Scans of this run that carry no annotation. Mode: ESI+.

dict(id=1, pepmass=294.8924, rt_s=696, masses=[90.980, 103.093, 158.964, 159.965, 161.136, 226.952, 249.036, 253.164, 256.289, 293.118], heights=[101, 97, 999, 99, 91, 497, 101, 91, 85, 91])

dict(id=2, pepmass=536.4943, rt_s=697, masses=[226.951, 228.955, 252.885, 254.285, 256.271, 318.842, 494.508, 520.562, 533.345, 534.567], heights=[377, 384, 390, 681, 490, 357, 331, 589, 999, 900])

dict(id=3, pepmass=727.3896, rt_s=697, masses=[158.966, 226.955, 472.943, 685.435, 686.439, 686.592, 687.443, 688.452], heights=[20, 26, 21, 999, 422, 29, 100, 28])

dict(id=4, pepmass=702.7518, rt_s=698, masses=[158.966, 226.952, 362.929, 430.914, 432.919, 495.262, 498.903, 566.888, 698.990, 699.485], heights=[350, 883, 436, 999, 110, 105, 221, 223, 194, 178])

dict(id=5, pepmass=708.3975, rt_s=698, masses=[439.205, 494.569, 495.265, 496.267, 551.326, 553.356, 608.391, 663.448, 664.461, 704.431], heights=[195, 212, 828, 498, 487, 156, 179, 999, 335, 169])

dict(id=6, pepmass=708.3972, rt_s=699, masses=[226.953, 439.203, 495.267, 496.269, 551.330, 552.333, 607.391, 608.401, 663.457, 664.458], heights=[90, 242, 999, 327, 427, 266, 97, 118, 531, 319])

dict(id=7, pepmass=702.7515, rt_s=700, masses=[158.965, 226.953, 362.929, 430.918, 495.269, 498.901, 566.892, 663.453, 698.989, 699.483], heights=[366, 999, 437, 772, 160, 425, 134, 207, 194, 222])

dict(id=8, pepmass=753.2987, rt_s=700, masses=[226.951, 685.436, 686.439, 687.440, 694.349, 702.877, 709.383, 710.389, 711.384, 712.377], heights=[76, 999, 484, 142, 88, 75, 502, 267, 278, 123])

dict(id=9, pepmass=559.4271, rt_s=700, masses=[148.932, 158.967, 216.927, 226.961, 269.953, 285.926, 302.215, 321.335, 352.902, 557.422], heights=[323, 999, 546, 438, 352, 381, 345, 366, 374, 381])

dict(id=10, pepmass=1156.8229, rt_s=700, masses=[226.958, 362.930, 375.326, 447.895, 494.566, 495.571, 496.571, 498.905, 498.919, 500.518], heights=[138, 49, 40, 78, 999, 490, 91, 62, 77, 49])

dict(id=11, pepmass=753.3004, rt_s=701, masses=[94.066, 226.956, 685.440, 686.441, 687.446, 709.379, 710.386, 711.375, 712.384, 750.505], heights=[66, 73, 999, 640, 155, 274, 169, 261, 132, 56])

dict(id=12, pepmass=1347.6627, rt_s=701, masses=[226.951, 566.892, 568.898, 634.878, 682.794, 685.438, 685.629, 686.441, 687.442], heights=[53, 25, 23, 35, 26, 999, 23, 498, 108])

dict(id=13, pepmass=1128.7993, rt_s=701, masses=[226.952, 430.916, 466.537, 467.538, 468.544, 469.552, 515.903, 566.896, 685.430, 686.442], heights=[118, 50, 999, 325, 93, 41, 43, 41, 36, 56])

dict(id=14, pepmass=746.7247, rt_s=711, masses=[135.006, 226.953, 361.128, 430.914, 515.871, 634.883, 709.378, 710.381, 711.378, 744.838], heights=[89, 144, 92, 90, 92, 98, 999, 376, 190, 172])

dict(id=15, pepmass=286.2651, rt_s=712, masses=[144.100, 216.923, 243.139, 251.204, 265.183, 268.259, 268.296, 284.157, 284.224, 284.329], heights=[489, 369, 380, 619, 434, 326, 532, 402, 445, 999])

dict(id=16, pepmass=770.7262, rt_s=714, masses=[158.965, 226.953, 294.941, 362.925, 430.916, 494.577, 498.901, 566.891, 634.872, 702.859], heights=[165, 999, 128, 329, 400, 126, 354, 308, 206, 114])

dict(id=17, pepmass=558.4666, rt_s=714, masses=[216.923, 250.143, 289.906, 352.898, 357.902, 490.460, 555.353, 555.861, 556.258, 556.530], heights=[716, 525, 535, 605, 636, 928, 999, 535, 656, 515])

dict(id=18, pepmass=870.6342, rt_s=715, masses=[44.932, 158.962, 226.952, 227.974, 268.988, 430.914, 431.917, 566.888, 592.266, 593.280], heights=[107, 226, 999, 113, 102, 200, 149, 124, 143, 132])

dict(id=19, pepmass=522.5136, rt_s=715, masses=[184.883, 216.924, 268.303, 270.316, 271.317, 320.866, 520.577], heights=[205, 156, 181, 901, 316, 263, 999])

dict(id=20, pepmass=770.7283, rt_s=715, masses=[158.963, 159.969, 226.952, 362.927, 430.911, 498.901, 499.902, 566.888, 634.883, 702.857], heights=[240, 67, 999, 291, 461, 206, 86, 230, 73, 80])

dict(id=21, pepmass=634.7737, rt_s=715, masses=[158.964, 226.952, 227.957, 362.924, 363.932, 430.914, 431.926, 498.898, 566.882, 631.570], heights=[583, 999, 128, 854, 114, 671, 153, 257, 137, 155])

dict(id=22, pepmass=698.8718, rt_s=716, masses=[158.963, 226.951, 294.934, 362.928, 430.915, 433.009, 498.902, 566.884, 634.868, 696.642], heights=[210, 999, 304, 218, 515, 103, 188, 284, 146, 126])

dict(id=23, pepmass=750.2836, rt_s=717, masses=[226.951, 685.438, 686.443, 693.342, 709.378, 710.376, 711.383, 713.374, 746.844, 747.862], heights=[155, 340, 140, 138, 999, 311, 792, 138, 144, 219])

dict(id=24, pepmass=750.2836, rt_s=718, masses=[226.955, 494.565, 685.435, 693.335, 709.378, 710.384, 711.380, 712.376, 746.841, 747.847], heights=[328, 130, 334, 154, 999, 318, 529, 186, 136, 154])

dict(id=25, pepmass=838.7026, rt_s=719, masses=[226.953, 227.960, 279.188, 294.937, 362.927, 430.915, 498.891, 566.890, 634.869, 702.860], heights=[999, 111, 98, 128, 186, 261, 128, 258, 80, 269])

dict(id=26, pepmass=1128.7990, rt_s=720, masses=[158.965, 233.974, 362.930, 446.909, 464.525, 466.532, 467.539, 468.545, 870.054, 896.448], heights=[113, 69, 80, 88, 88, 999, 474, 75, 62, 62])

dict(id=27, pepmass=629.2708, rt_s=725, masses=[226.952, 362.927, 422.892, 430.912, 498.909, 603.333, 625.639, 627.262, 627.544, 627.592], heights=[999, 330, 401, 343, 255, 238, 264, 238, 268, 268])

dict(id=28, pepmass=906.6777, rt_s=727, masses=[158.964, 226.953, 362.929, 430.917, 498.902, 566.894, 634.881, 702.865, 770.850, 903.569], heights=[180, 999, 270, 103, 155, 239, 486, 514, 435, 151])

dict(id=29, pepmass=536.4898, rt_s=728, masses=[226.953, 256.270, 270.313, 282.280, 284.295, 285.298, 492.548, 494.528, 534.375, 534.561], heights=[253, 558, 362, 362, 999, 358, 358, 249, 327, 471])

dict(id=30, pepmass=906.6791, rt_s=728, masses=[226.953, 227.956, 362.923, 430.921, 547.265, 634.874, 702.873, 770.853, 838.832, 904.553], heights=[999, 134, 240, 307, 154, 233, 198, 156, 146, 174])

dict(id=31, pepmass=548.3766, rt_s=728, masses=[144.084, 226.947, 263.127, 270.244, 271.244, 298.280, 326.313, 327.306, 545.373, 545.553], heights=[215, 335, 238, 921, 308, 999, 589, 737, 429, 226])

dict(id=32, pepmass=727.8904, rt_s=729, masses=[226.952, 294.936, 685.436, 686.440, 687.439, 688.439, 703.458], heights=[36, 24, 999, 446, 174, 35, 20])

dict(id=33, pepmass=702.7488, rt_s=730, masses=[158.966, 226.953, 294.939, 362.928, 430.917, 498.904, 566.887, 634.873, 698.981, 699.491], heights=[612, 999, 127, 533, 924, 149, 249, 159, 141, 132])

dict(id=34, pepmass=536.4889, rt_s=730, masses=[123.043, 256.267, 257.263, 284.298, 285.296, 334.317, 533.353, 533.868, 534.365, 534.583], heights=[379, 524, 358, 999, 510, 351, 379, 517, 455, 400])

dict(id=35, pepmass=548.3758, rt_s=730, masses=[270.244, 271.247, 298.277, 298.312, 326.310, 327.312, 481.272, 545.378, 545.541, 546.378], heights=[999, 162, 598, 103, 467, 234, 133, 261, 100, 172])

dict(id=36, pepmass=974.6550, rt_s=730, masses=[158.962, 226.954, 294.938, 362.926, 430.917, 466.538, 498.902, 702.862, 770.850, 906.864], heights=[98, 999, 102, 533, 460, 272, 105, 213, 142, 112])

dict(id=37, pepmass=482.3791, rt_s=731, masses=[256.262, 268.300, 343.114, 370.335, 371.343, 427.938, 448.225, 450.820, 479.229, 480.550], heights=[174, 180, 110, 321, 119, 110, 114, 130, 117, 999])

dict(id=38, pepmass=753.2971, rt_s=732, masses=[226.952, 430.909, 685.440, 687.450, 709.380, 710.391, 711.381, 712.384, 714.403, 751.660], heights=[686, 282, 421, 251, 999, 595, 775, 425, 241, 404])

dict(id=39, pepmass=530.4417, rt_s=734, masses=[158.963, 226.953, 268.311, 317.214, 362.924, 430.915, 431.933, 491.543, 528.556, 528.895], heights=[311, 999, 130, 199, 210, 282, 116, 130, 208, 116])

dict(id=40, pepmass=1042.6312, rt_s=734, masses=[226.952, 294.942, 362.926, 430.918, 498.904, 508.579, 509.542, 770.837, 838.846, 906.824], heights=[999, 221, 895, 525, 341, 179, 225, 150, 195, 301])

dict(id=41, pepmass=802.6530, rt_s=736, masses=[146.120, 158.968, 226.953, 362.927, 430.916, 431.924, 498.897, 566.885, 634.869, 702.861], heights=[146, 239, 999, 203, 515, 208, 274, 175, 170, 144])

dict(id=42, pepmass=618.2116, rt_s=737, masses=[191.148, 315.057, 317.054, 333.067, 335.067, 521.222, 523.224, 577.286, 578.287, 579.289], heights=[177, 868, 303, 881, 623, 808, 468, 999, 207, 391])

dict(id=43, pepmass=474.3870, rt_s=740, masses=[182.965, 183.177, 200.954, 235.130, 448.485, 467.542, 471.332, 471.436, 472.335, 472.485], heights=[331, 278, 278, 284, 298, 304, 370, 284, 351, 999])

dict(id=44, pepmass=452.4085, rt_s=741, masses=[158.145, 172.185, 200.197, 201.205, 228.232, 229.234, 249.919, 254.295, 256.258, 284.296], heights=[310, 351, 317, 344, 999, 749, 351, 324, 466, 486])

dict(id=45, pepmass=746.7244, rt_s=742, masses=[226.951, 325.029, 362.921, 495.560, 508.545, 693.350, 699.116, 709.375, 710.377, 711.379], heights=[271, 117, 149, 121, 145, 141, 107, 999, 450, 199])

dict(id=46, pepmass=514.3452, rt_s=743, masses=[311.012, 378.892, 407.349, 412.664, 474.460, 475.459, 511.551, 511.600, 512.310, 512.561], heights=[520, 591, 530, 561, 999, 520, 662, 785, 917, 551])

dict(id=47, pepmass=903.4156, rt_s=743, masses=[158.966, 226.952, 362.924, 430.911, 452.483, 453.485, 498.905, 606.282, 634.875, 770.849], heights=[114, 999, 192, 197, 126, 113, 122, 197, 260, 122])

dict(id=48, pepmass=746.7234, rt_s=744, masses=[226.950, 362.928, 401.186, 565.507, 693.339, 694.352, 709.376, 710.380, 711.383, 744.817], heights=[79, 51, 33, 27, 34, 31, 999, 279, 77, 34])

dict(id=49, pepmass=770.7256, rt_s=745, masses=[147.112, 158.964, 226.951, 360.943, 362.925, 430.911, 498.900, 566.884, 634.872, 702.859], heights=[105, 125, 999, 100, 271, 317, 357, 180, 188, 144])

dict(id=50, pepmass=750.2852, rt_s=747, masses=[653.328, 693.345, 694.351, 695.346, 709.379, 710.383, 711.379, 712.383, 713.381, 746.843], heights=[21, 95, 35, 43, 999, 565, 655, 259, 45, 34])

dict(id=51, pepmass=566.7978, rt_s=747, masses=[158.963, 226.950, 294.939, 362.928, 430.915, 431.917, 466.525, 506.564, 522.562, 564.607], heights=[416, 999, 295, 682, 374, 89, 88, 89, 131, 88])

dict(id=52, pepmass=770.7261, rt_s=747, masses=[158.964, 226.953, 362.925, 363.934, 417.008, 430.912, 498.900, 566.891, 634.872, 702.877], heights=[543, 999, 176, 97, 89, 306, 365, 255, 215, 119])

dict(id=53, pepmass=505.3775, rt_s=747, masses=[226.951, 242.286, 256.266, 270.315, 284.296, 368.418, 371.164, 437.230, 503.451, 503.509], heights=[385, 379, 987, 496, 999, 428, 552, 410, 422, 428])

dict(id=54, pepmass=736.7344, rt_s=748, masses=[222.188, 226.951, 229.956, 362.931, 430.916, 462.379, 483.361, 498.902, 566.887, 634.872], heights=[106, 999, 96, 190, 511, 119, 106, 156, 211, 96])

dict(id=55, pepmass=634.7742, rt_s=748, masses=[89.901, 158.965, 226.952, 294.943, 362.928, 363.924, 430.916, 431.922, 498.898, 510.570], heights=[110, 593, 999, 120, 846, 140, 825, 172, 174, 117])

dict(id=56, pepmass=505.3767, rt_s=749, masses=[116.106, 184.891, 256.261, 256.306, 268.304, 284.295, 371.160, 372.172, 439.145, 503.501], heights=[389, 461, 825, 497, 425, 634, 778, 317, 999, 479])

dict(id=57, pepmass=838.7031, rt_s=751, masses=[158.939, 226.916, 279.151, 294.887, 362.872, 430.846, 500.828, 566.798, 634.776, 702.752], heights=[60, 999, 73, 85, 312, 172, 61, 218, 113, 207])

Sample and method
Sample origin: Cyanobacteria
Instrument: maXis
Preparation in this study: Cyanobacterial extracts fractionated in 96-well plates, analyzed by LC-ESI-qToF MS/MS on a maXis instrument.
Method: LC-ESI-qToF MS/MS, maXis
Study: Cyanobacteria
Repository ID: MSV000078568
